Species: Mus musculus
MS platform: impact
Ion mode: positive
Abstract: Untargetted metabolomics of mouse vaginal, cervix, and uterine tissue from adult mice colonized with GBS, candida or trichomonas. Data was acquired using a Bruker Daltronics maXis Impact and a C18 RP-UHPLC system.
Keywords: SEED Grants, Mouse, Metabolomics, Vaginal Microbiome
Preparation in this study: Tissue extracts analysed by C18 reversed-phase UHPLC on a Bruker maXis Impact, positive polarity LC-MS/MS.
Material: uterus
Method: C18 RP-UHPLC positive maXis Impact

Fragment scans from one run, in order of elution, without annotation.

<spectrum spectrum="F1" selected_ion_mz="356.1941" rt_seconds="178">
<mzs>356.1936 271.1413 272.1445 164.1068 244.1172 86.0987</mzs>
<intensities>999 393 72 65 29 9</intensities>
</spectrum>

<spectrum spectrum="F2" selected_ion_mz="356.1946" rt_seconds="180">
<mzs>356.1940 271.1417 164.1068 272.1446 244.1187 129.1021 86.0635</mzs>
<intensities>999 404 70 67 42 10 8</intensities>
</spectrum>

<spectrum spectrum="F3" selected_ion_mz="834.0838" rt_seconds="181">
<mzs>129.1026 226.1171 244.1300 213.0871 240.1364 84.0823 102.0557 86.0985 355.1614 130.1043 185.0938 585.2533 313.1869 544.2084 183.1480 415.1637 344.1298 209.0912 216.1324 258.1472 787.3354 217.0842 70.0679 373.1717 219.0848 831.4140 716.3036 240.1018 130.0524 241.1352 822.4318 337.1476 211.1450 184.1110 243.1383 797.3526</mzs>
<intensities>999 196 183 146 119 109 100 94 91 83 81 76 70 70 66 65 65 56 51 47 46 45 44 44 43 42 40 39 36 36 36 35 34 34 34 34</intensities>
</spectrum>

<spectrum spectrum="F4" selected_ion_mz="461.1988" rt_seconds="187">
<mzs>461.1998 459.1839 129.1048 110.0727 285.1288 89.0617 136.0743 133.0888</mzs>
<intensities>999 123 16 14 13 12 9 8</intensities>
</spectrum>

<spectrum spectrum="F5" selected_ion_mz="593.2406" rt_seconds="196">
<mzs>593.2416 129.1043 86.0985 590.3342 417.1758 591.3405 248.1377 136.0805</mzs>
<intensities>999 54 36 33 27 25 23 21</intensities>
</spectrum>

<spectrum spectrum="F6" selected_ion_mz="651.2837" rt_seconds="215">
<mzs>651.2833 649.2670 129.1035 602.0198 86.0988 648.3015</mzs>
<intensities>999 157 40 28 24 22</intensities>
</spectrum>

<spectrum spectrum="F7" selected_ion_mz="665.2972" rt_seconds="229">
<mzs>665.2984 622.0297 663.2834 129.1014 86.0986 454.7873 235.1433 392.2480 434.7714 242.1513 392.7327 255.1574 412.2614 141.1092</mzs>
<intensities>999 193 146 86 43 34 31 30 30 29 29 28 28 26</intensities>
</spectrum>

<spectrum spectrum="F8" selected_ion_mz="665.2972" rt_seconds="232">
<mzs>665.3000 663.2824 355.0460 622.0321 333.0605 311.0810 489.2377 129.1037 385.0433 136.0762 120.0822 645.1142 663.1371 356.0440 646.1362 334.0587 349.7311 155.0810 497.3018</mzs>
<intensities>999 235 142 24 21 19 16 16 15 15 14 13 12 10 10 10 10 10 9</intensities>
</spectrum>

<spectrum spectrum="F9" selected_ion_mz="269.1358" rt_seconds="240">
<mzs>269.1367 197.1139</mzs>
<intensities>999 139</intensities>
</spectrum>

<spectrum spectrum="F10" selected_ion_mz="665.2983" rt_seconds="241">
<mzs>665.2979 622.0302 663.2792 86.0992 129.1017 156.0766 84.0842</mzs>
<intensities>999 155 31 26 22 21 19</intensities>
</spectrum>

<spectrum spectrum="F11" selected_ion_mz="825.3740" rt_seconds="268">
<mzs>825.3736 155.0689 86.0992 823.3856 129.1016</mzs>
<intensities>999 63 54 41 35</intensities>
</spectrum>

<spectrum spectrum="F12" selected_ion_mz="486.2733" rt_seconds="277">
<mzs>486.2722 484.2596 232.1198 202.1115 428.8518</mzs>
<intensities>999 161 42 35 31</intensities>
</spectrum>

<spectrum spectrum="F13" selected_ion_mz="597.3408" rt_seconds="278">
<mzs>597.3414 595.3259 184.0747 232.1175 104.1079</mzs>
<intensities>999 143 89 27 25</intensities>
</spectrum>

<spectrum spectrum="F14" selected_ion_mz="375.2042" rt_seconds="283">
<mzs>375.2041 373.1870 135.0656 134.0573 121.0510 148.0726 246.1357</mzs>
<intensities>999 196 77 33 31 22 16</intensities>
</spectrum>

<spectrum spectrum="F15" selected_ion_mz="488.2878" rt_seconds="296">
<mzs>488.2874 486.2728 446.8601 131.0860 403.2394</mzs>
<intensities>999 221 62 61 51</intensities>
</spectrum>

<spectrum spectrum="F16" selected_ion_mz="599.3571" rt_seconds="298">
<mzs>599.3582 184.0748 597.3451 159.1154 104.1031</mzs>
<intensities>999 127 52 30 27</intensities>
</spectrum>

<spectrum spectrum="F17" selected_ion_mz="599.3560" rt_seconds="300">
<mzs>599.3569 184.0728 597.3440</mzs>
<intensities>999 151 50</intensities>
</spectrum>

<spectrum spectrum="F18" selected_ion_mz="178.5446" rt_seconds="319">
<mzs>152.0622 153.0690 105.0364 88.9902 70.9790</mzs>
<intensities>999 955 162 112 104</intensities>
</spectrum>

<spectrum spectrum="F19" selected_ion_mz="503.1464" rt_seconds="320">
<mzs>263.0677 264.0711 500.2875 359.2584 201.1633 360.2677 133.1013 501.2855 157.1027 117.0715</mzs>
<intensities>999 251 127 75 44 29 28 27 26 21</intensities>
</spectrum>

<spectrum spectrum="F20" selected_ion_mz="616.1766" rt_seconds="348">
<mzs>616.1765 557.1636 558.1667 614.1804 555.1676 559.1693 540.0066 477.9880 498.1473 558.0191 556.1684 499.1535</mzs>
<intensities>999 346 115 71 28 25 21 13 12 10 9 8</intensities>
</spectrum>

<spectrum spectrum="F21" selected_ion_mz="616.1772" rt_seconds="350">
<mzs>616.1771 557.1643 558.1688 614.1832 540.0085 559.1712 555.1682 498.1488 543.1499 558.0174 477.9897</mzs>
<intensities>999 333 134 65 20 16 16 10 10 8 7</intensities>
</spectrum>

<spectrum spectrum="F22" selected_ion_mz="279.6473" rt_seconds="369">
<mzs>184.0730 136.9319 125.0009 172.9527 190.9621 240.1007 154.9430 198.9659 216.9777 86.0985 104.1079 181.0257 118.9199 210.9651 246.9900 131.0044 228.9782 112.9925 180.9577 162.9460 149.0130 147.0434 81.0715 257.1003 119.0879</mzs>
<intensities>999 458 444 431 338 305 288 239 208 206 181 140 136 120 117 114 108 107 106 91 85 75 71 64 63</intensities>
</spectrum>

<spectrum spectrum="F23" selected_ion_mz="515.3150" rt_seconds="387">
<mzs>459.2484 104.1080 313.2741 146.9821 460.2531 478.3290 86.0981 515.3135 184.0730 485.7781 314.2765 415.2222 240.0992 478.2609 479.3325 105.1108</mzs>
<intensities>999 481 237 172 148 83 67 50 37 35 34 23 22 22 21 21</intensities>
</spectrum>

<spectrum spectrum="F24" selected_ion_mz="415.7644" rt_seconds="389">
<mzs>184.0736 335.1913 353.1978 104.1084 277.1544 331.2153 86.0991 228.9790 131.0012 167.0449 240.1001 413.2292 296.0562 336.1937 216.9764 314.0665 317.1776 268.1490 149.0124 162.9469 112.9904 158.0412 198.9696 313.2040 139.0325 246.9910 354.2055 286.1619 254.9945 210.9649 244.0229 258.0390 180.9560 192.9579 173.1306 224.1056</mzs>
<intensities>999 760 616 411 261 230 201 196 190 179 174 169 160 149 149 133 129 123 117 116 115 114 108 106 92 84 84 82 79 78 77 73 70 69 64 64</intensities>
</spectrum>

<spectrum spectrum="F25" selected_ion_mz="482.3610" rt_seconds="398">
<mzs>184.0732 104.1081 482.3603 125.0004 480.3456 86.0980 181.0262 240.0992 339.2898 185.0763 105.1108 98.9849 340.2903 313.2735 166.0615 143.0116</mzs>
<intensities>999 948 522 390 371 202 147 140 131 62 58 26 25 25 23 22</intensities>
</spectrum>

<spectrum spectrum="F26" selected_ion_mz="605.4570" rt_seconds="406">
<mzs>605.4568 303.2319 184.0737 105.0706 119.0858 145.1017 107.0856 133.1017 131.0850 121.1021 197.1326 199.1105 149.0959 149.1333 213.1626 477.3708 189.1647 161.1341 157.1027 587.4471 367.2609 437.3424 329.2433 201.1652 251.1816 327.2331 239.1791 147.1178 569.4396 95.0865 93.0703 155.0876 183.1152 493.3352 135.0815 225.1631</mzs>
<intensities>999 310 281 262 250 216 197 191 184 175 169 165 157 153 152 150 147 147 146 144 142 142 141 138 135 131 129 128 124 123 121 120 120 119 117 114</intensities>
</spectrum>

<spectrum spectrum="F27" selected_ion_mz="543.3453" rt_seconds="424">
<mzs>487.2798 104.1079 341.3051 146.9823 488.2835 86.0979 506.3605 543.3461 184.0731 342.3078 513.8098</mzs>
<intensities>999 384 192 152 149 55 54 40 32 30 25</intensities>
</spectrum>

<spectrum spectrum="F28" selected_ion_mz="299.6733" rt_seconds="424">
<mzs>184.0734 104.1083 112.9922 198.9686 180.9590 216.9789 154.9420 125.0005 131.0022 172.9539 86.0979 228.9774 162.9458 149.0138 210.9646 190.9622 136.9314 167.0221 139.0312 258.0404 118.9203 192.9583 163.0167 158.0378 148.0367 240.0324 150.0380 254.9939 95.0884 240.1038 217.9851 185.0757 234.9914 181.9639 244.0251 236.9845</mzs>
<intensities>999 574 310 272 242 229 212 198 194 188 188 173 147 136 118 105 103 91 84 73 67 67 66 61 57 49 41 39 37 35 35 33 33 33 32 30</intensities>
</spectrum>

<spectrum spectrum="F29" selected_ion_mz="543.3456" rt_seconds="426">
<mzs>487.2795 104.1080 341.3044 146.9822 488.2814 506.3618 86.0975 543.3477 342.3087 513.8116 184.0728</mzs>
<intensities>999 392 187 166 158 55 48 37 33 28 25</intensities>
</spectrum>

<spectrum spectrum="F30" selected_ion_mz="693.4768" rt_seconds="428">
<mzs>693.4764 184.0742 104.1087</mzs>
<intensities>999 165 11</intensities>
</spectrum>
